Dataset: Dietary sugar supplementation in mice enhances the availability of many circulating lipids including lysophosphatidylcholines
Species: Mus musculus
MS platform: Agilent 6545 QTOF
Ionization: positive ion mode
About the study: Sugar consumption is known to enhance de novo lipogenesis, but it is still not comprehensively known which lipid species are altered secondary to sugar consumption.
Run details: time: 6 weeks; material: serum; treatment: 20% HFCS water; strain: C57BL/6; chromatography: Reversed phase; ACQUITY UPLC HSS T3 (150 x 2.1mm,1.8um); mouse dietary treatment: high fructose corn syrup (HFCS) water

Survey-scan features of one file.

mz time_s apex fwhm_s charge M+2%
760.5 518 4.2e2 30 - -
408.4 518 3.5e2 5 - -
1012.7 518 3.5e2 10 - -
616.5 519 3.7e2 10 - -
1166.7 520 3.6e2 8 - -
716.4 521 3.9e2 29 - -
1228.9 523 4.5e2 6 - -
610.8 523 3.7e2 9 - -
792.8 524 7.7e2 64 - -
614.9 524 4.1e2 3 - -
262.3 525 4.1e2 4 - -
434.8 525 4.1e2 9 - -
412.9 525 4.0e2 33 - -
528.4 526 4.2e2 10 - -
398.4 527 9.0e2 16 - -
572.4 527 3.4e2 14 - -
1184.8 528 7.4e2 7 1 -
748.8 529 7.1e2 8 - -
592.9 529 5.3e2 4 - -
440.4 529 3.3e2 15 - -
327.3 530 4.6e2 3 - -
430.4 531 2.4e3 3 1 -
726.8 531 4.2e2 23 - -
836.8 531 4.2e2 34 - -
214.9 531 3.4e2 5 - -
326.3 531 1.7e3 6 - -
748.8 532 7.2e2 3 - -
430.4 532 2.6e3 3 - -
1012.7 532 3.6e2 26 - -
669.3 533 4.0e2 5 - -
1140.8 533 9.2e2 7 1 -
570.9 534 5.5e2 7 - -
236.9 534 3.5e2 8 - -
248.2 534 6.5e2 9 - -
571.4 534 3.5e2 6 - -
424.3 535 5.2e2 5 - -
370.4 535 4.0e2 22 - -
193.2 535 4.1e2 6 - -
211.2 535 3.6e2 4 - -
228.2 536 1.3e3 6 - -
250.2 536 5.1e2 6 - -
221.2 536 3.3e2 2 - -
473.4 536 2.3e3 8 1 -
408.3 537 1.5e3 8 1 -
528.4 537 3.7e2 11 - -
487.4 537 8.0e2 6 - -
175.1 537 5.4e2 3 - -
616.5 537 3.3e2 5 - -
458.4 538 6.3e2 4 - -
848.5 538 4.8e2 26 - -
760.5 538 4.1e2 26 - -
412.9 538 3.4e2 6 - -
1096.8 539 1.3e3 6 1 -
548.9 539 6.1e2 7 - -
549.4 539 4.0e2 4 - -
214.9 539 3.3e2 2 - -
597.4 542 7.6e2 6 - -
219.2 543 4.1e2 4 - -
536.9 543 4.1e2 4 - -
257.3 543 3.6e2 12 - -
1052.8 545 2.2e3 6 1 21
1166.7 545 3.6e2 15 - -
748.8 546 7.2e2 11 - -
526.9 546 6.7e2 6 - -
527.4 546 4.8e2 4 - -
214.9 546 3.5e2 6 - -
660.8 546 4.3e2 30 - -
574.4 547 7.2e2 7 - -
610.8 547 4.0e2 14 - -
529.4 547 4.6e2 7 - -
632.8 547 3.3e2 2 - -
504.9 549 6.2e2 6 - -
1008.7 551 2.6e3 6 1 22
990.7 552 5.4e2 119 - -
672.4 552 4.1e2 3 - -
962.7 555 3.6e2 10 - -
482.9 556 7.4e2 6 - -
491.9 557 2.6e3 6 - -
484.4 557 3.8e2 8 - -
679.5 558 4.4e2 8 - -
483.4 558 4.0e2 6 - -
716.4 559 3.9e2 14 - -
431.2 559 4.1e2 3 - -
678.5 560 8.2e2 15 - -
572.4 560 3.9e2 26 - -
265.3 560 3.4e2 3 - -
792.8 561 6.9e2 12 - -
588.8 561 3.4e2 4 - -
748.8 562 6.6e2 9 - -
469.9 563 2.0e3 6 - -
461.4 563 4.3e2 4 - -
528.4 563 3.3e2 13 - -
214.9 563 3.3e2 10 - -
1122.7 564 3.7e2 4 - -
660.8 565 4.5e2 17 - -
1144.7 565 3.7e2 12 - -
460.8 565 7.7e2 7 - -
610.8 565 3.6e2 10 - -
848.5 565 3.4e2 29 - -
792.8 566 6.7e2 15 - -
434.8 566 4.7e2 52 - -
704.5 566 3.7e2 6 - -
924.8 567 4.2e2 15 - -
244.2 568 5.6e2 6 - -
412.9 568 4.5e2 49 - -
430.4 568 1.4e3 6 1 -
474.4 568 1.1e3 7 - -
487.4 568 1.1e3 7 1 -
193.2 568 6.1e2 6 - -
175.1 568 5.9e2 4 - -
209.2 568 4.0e2 3 - -
408.3 569 2.0e3 7 1 -
228.2 569 1.4e3 7 - -
424.3 569 7.3e2 5 - -
221.2 569 5.2e2 6 - -
430.4 569 1.1e3 6 - -
438.8 569 8.3e2 6 - -
211.2 569 5.9e2 6 - -
198.2 569 5.0e2 5 - -
227.2 569 4.2e2 3 - -
447.4 570 2.0e3 6 - -
250.2 570 9.0e2 6 - -
226.2 570 4.4e2 7 - -
181.2 570 3.3e2 4 - -
540.3 570 9.2e2 6 1 -
447.9 570 9.0e2 6 - -
453.2 570 7.9e2 7 - -
554.3 571 5.8e2 5 - -
456.8 573 3.7e2 9 - -
724.4 575 9.7e2 6 1 -
738.5 576 4.6e2 6 - -
748.8 577 6.1e2 9 - -
425.3 577 7.9e2 5 - -
214.9 578 3.3e2 8 - -
726.8 578 4.1e2 17 - -
704.5 578 3.5e2 4 - -
610.8 580 3.2e2 3 - -
448.4 583 5.6e2 5 - -
814.7 584 6.2e2 35 - -
748.8 584 5.5e2 15 - -
453.3 584 3.7e2 2 - -
704.5 586 3.4e2 4 - -
554.3 586 4.4e2 4 - -
453.2 586 3.9e2 6 - -
681.5 586 3.8e2 9 - -
540.3 587 6.3e2 7 - -
725.4 588 1.0e3 6 - -
739.4 588 6.5e2 6 - -
654.3 589 2.3e3 6 1 -
724.4 589 2.2e3 6 - -
637.3 590 6.3e2 6 - -
738.4 590 1.4e3 6 - -
659.3 590 8.0e2 6 1 -
1144.7 591 3.7e2 15 - -
748.8 593 6.1e2 5 - -
857.6 593 5.0e2 6 - -
804.5 594 4.5e2 52 - -
858.1 594 4.1e2 6 - -
716.4 594 4.2e2 17 - -
1166.7 596 3.3e2 4 - -
1012.7 597 3.7e2 50 - -
610.8 597 3.6e2 10 - -
835.6 598 8.0e2 6 1 -
214.9 598 4.0e2 13 - -
704.0 598 3.6e2 3 - -
563.1 598 5.2e2 7 - -
703.5 598 4.7e2 5 - -
836.1 599 7.1e2 5 - -
563.4 599 4.4e2 3 - -
298.3 600 3.5e2 3 - -
748.8 601 5.4e2 7 - -
615.5 601 4.5e2 23 - -
548.4 602 5.3e2 6 - -
484.4 602 3.6e2 10 - -
814.1 603 1.2e3 6 - -
813.6 604 1.2e3 7 - -
548.7 605 5.3e2 5 - -
848.5 605 3.9e2 22 - -
703.5 606 3.3e2 4 - -
792.6 607 1.1e3 7 - -
792.1 608 1.5e3 6 1 -
534.1 608 8.0e2 7 - -
659.5 608 4.7e2 24 - -
791.6 609 1.9e3 6 - -
533.7 609 6.8e2 6 - -
453.3 610 5.1e2 2 - -
431.3 611 8.4e2 4 1 -
409.3 611 7.1e2 4 - -
610.8 612 4.0e2 8 - -
458.4 612 8.7e2 7 - -
418.9 613 2.2e3 23 - -
594.8 613 1.5e3 49 - -
792.8 613 9.1e2 13 - -
262.3 613 8.5e2 9 - -
278.2 613 4.8e2 7 - -
924.8 613 4.7e2 9 - -
456.8 613 4.4e2 15 - -
295.2 613 3.6e2 4 - -
280.3 613 1.6e3 12 1 -
814.8 613 6.8e2 62 - -
519.0 613 5.6e2 7 - -
563.6 613 5.2e2 15 - -
1144.7 613 5.1e2 11 - -
266.2 613 4.8e2 7 - -
588.8 613 3.9e2 4 - -
858.7 613 3.9e2 12 - -
1012.7 613 3.9e2 7 - -
390.9 613 3.8e2 4 - -
572.9 614 1.7e3 17 - -
236.9 614 5.3e2 20 - -
434.8 614 5.2e2 29 - -
836.8 614 4.3e2 22 - -
808.8 614 3.2e2 6 - -
396.9 614 2.1e3 43 - -
968.8 614 8.5e2 12 - -
302.2 614 6.7e2 8 - -
528.4 614 4.0e2 10 - -
770.8 615 1.1e3 13 - -
408.3 615 1.1e3 7 - -
748.8 615 7.8e2 10 - -
265.3 615 5.5e2 12 - -
519.4 615 4.4e2 7 - -
1122.7 615 4.0e2 8 - -
654.8 615 3.3e2 5 - -
430.4 615 9.2e2 12 - -
301.2 615 6.9e2 10 - -
1166.7 615 4.8e2 12 - -
214.9 615 4.8e2 16 - -
632.8 615 4.2e2 10 - -
224.9 615 4.2e2 5 - -
484.4 615 3.7e2 5 - -
616.8 616 1.1e3 50 - -
305.3 616 8.9e2 8 - -
306.3 616 8.1e2 7 - -
228.2 616 4.8e2 11 - -
326.3 616 4.3e2 7 - -
748.5 617 1.7e3 7 - -
504.4 617 9.2e2 3 - -
565.6 617 4.3e2 4 - -
792.8 618 9.6e2 12 - -
523.3 618 4.6e2 6 - -
504.7 618 4.6e2 5 - -
848.5 618 4.3e2 54 - -
660.0 619 4.2e2 6 - -
727.0 621 7.9e2 3 - -
490.0 621 4.5e2 5 - -
616.0 622 4.5e2 6 - -
489.7 623 6.4e2 5 - -
458.4 627 1.2e3 6 1 -
473.4 627 3.5e2 7 - -
716.4 627 3.4e2 13 - -
836.8 627 4.4e2 22 - -
549.4 628 3.5e2 9 - -
792.8 631 6.0e2 5 - -
673.0 632 4.0e2 5 - -
1345.0 633 3.7e2 6 1 -
214.9 633 3.6e2 4 - -
484.4 633 3.3e2 16 - -
311.3 634 1.7e3 7 1 -
283.3 635 1.4e3 11 - -
473.4 635 4.3e2 6 - -
638.8 636 7.6e2 207 - -
858.7 636 4.2e2 7 - -
792.8 636 6.3e2 9 - -
1012.7 636 3.2e2 8 - -
760.5 637 4.2e2 75 - -
1300.9 637 7.7e2 6 1 -
591.6 637 6.1e2 7 - -
748.8 637 5.6e2 8 - -
651.5 637 4.9e2 4 - -
651.0 638 6.2e2 5 - -
332.3 638 4.8e2 3 - -
524.5 638 1.9e3 6 1 -
283.3 638 1.6e3 10 - -
304.3 639 6.2e2 5 - -
716.4 639 4.2e2 8 - -
236.9 639 3.7e2 8 - -
412.9 639 3.7e2 3 - -
423.3 642 9.6e2 6 1 -
365.3 642 3.9e2 5 - -
1258.9 642 3.6e2 4 - -
1256.9 643 1.0e3 6 1 -
383.4 643 1.0e3 6 - -
629.0 643 6.7e2 7 - -
629.5 643 5.5e2 6 - -
549.9 643 3.3e2 7 - -
505.4 643 4.8e2 29 - -
748.8 643 4.0e2 3 - -
456.8 643 3.8e2 22 - -
760.5 645 4.0e2 15 - -
473.4 645 3.2e2 11 - -
458.4 646 4.2e2 7 - -
716.4 647 3.5e2 10 - -
607.4 647 6.3e2 8 - -
484.4 647 3.3e2 3 - -
236.9 648 3.6e2 6 - -
571.9 648 3.4e2 4 - -
1212.9 648 1.9e3 6 1 22
606.9 649 1.0e3 7 - -
480.4 650 9.6e2 6 - -
792.8 650 6.3e2 12 - -
485.4 650 3.6e2 5 - -
617.5 650 4.8e2 5 - -
704.0 651 3.9e2 6 - -
412.9 651 3.8e2 8 - -
1012.7 651 3.4e2 8 - -
527.4 652 4.6e2 29 - -
858.7 652 3.9e2 36 - -
283.3 653 1.4e3 19 - -
610.8 653 4.6e2 10 - -
585.4 654 7.7e2 5 - -
748.7 654 4.6e2 7 - -
584.9 655 1.0e3 7 1 -
654.8 656 3.8e2 4 - -
682.0 656 3.3e2 3 - -
792.8 658 4.5e2 3 - -
434.8 658 3.6e2 28 - -
562.9 660 1.3e3 6 1 -
299.3 661 6.9e2 6 - -
563.4 662 7.6e2 7 - -
748.8 662 4.8e2 12 - -
836.8 662 4.6e2 100 - -
792.8 662 6.4e2 6 - -
276.3 662 4.6e2 6 - -
436.4 663 4.4e2 4 - -
298.3 663 2.6e3 6 - -
607.0 663 3.4e2 11 - -
412.9 664 3.6e2 22 - -
606.5 665 4.8e2 14 - -
541.4 666 9.4e2 6 - -
682.0 666 4.0e2 13 - -
336.3 666 2.1e3 7 1 -
904.7 666 3.4e2 21 - -
540.9 667 1.2e3 6 1 -
792.8 667 6.1e2 59 - -
748.8 667 5.0e2 3 - -
412.5 667 3.8e2 6 - -
703.5 669 4.5e2 4 - -
638.0 669 6.3e2 15 - -
990.7 669 3.8e2 39 - -
456.8 671 3.8e2 23 - -
628.2 672 5.8e2 6 1 -
519.4 673 9.1e2 7 - -
582.5 673 3.4e2 4 - -
860.7 673 3.3e2 13 - -
518.9 674 1.3e3 6 1 -
723.6 674 8.8e2 7 - -
724.6 675 4.1e2 6 - -
368.4 676 5.0e2 16 - -
401.3 677 6.7e2 8 - -
362.3 677 5.1e2 7 - -
550.9 677 4.8e2 51 - -
660.0 678 3.6e2 12 - -
804.5 679 4.8e2 94 - -
497.4 679 1.1e3 6 - -
660.5 679 3.9e2 7 - -
496.9 680 1.4e3 6 - -
816.6 680 3.5e2 4 - -
440.5 680 5.1e2 13 - -
748.8 680 3.5e2 3 - -
716.4 680 3.2e2 6 - -
440.5 683 5.5e2 3 - -
456.8 683 3.6e2 11 - -
336.3 684 5.3e2 16 - -
848.5 684 4.1e2 43 - -
340.4 684 6.6e2 17 - -
760.5 686 4.1e2 41 - -
748.8 686 3.5e2 5 - -
474.9 687 1.4e3 6 1 -
637.5 687 3.3e2 6 - -
475.4 687 1.0e3 6 - -
440.5 688 6.9e2 5 - -
593.9 688 3.4e2 3 - -
224.9 689 3.9e2 5 - -
816.6 689 3.4e2 11 - -
340.4 690 4.5e2 5 - -
636.0 690 4.1e2 9 - -
461.4 691 2.3e3 2 - -
635.5 691 6.2e2 14 - -
440.5 691 1.1e3 3 - -
412.9 692 4.0e2 16 - -
526.4 692 1.4e3 5 1 -
456.4 692 4.5e2 4 - -
461.9 693 2.5e3 7 - -
440.5 693 6.6e2 7 - -
540.5 693 5.7e2 5 - -
452.9 694 1.0e3 7 - -
453.4 694 5.9e2 6 - -
214.9 695 3.9e2 7 - -
458.4 695 2.2e3 6 - -
479.4 695 7.2e2 7 - -
527.9 696 4.4e2 3 - -
716.4 696 3.4e2 7 - -
413.3 697 2.3e3 6 1 -
492.4 697 7.3e2 5 - -
459.4 697 7.3e2 6 - -
858.7 697 4.9e2 47 - -
478.4 697 2.0e3 7 - -
391.3 697 1.4e3 6 1 -
429.2 697 4.7e2 4 - -
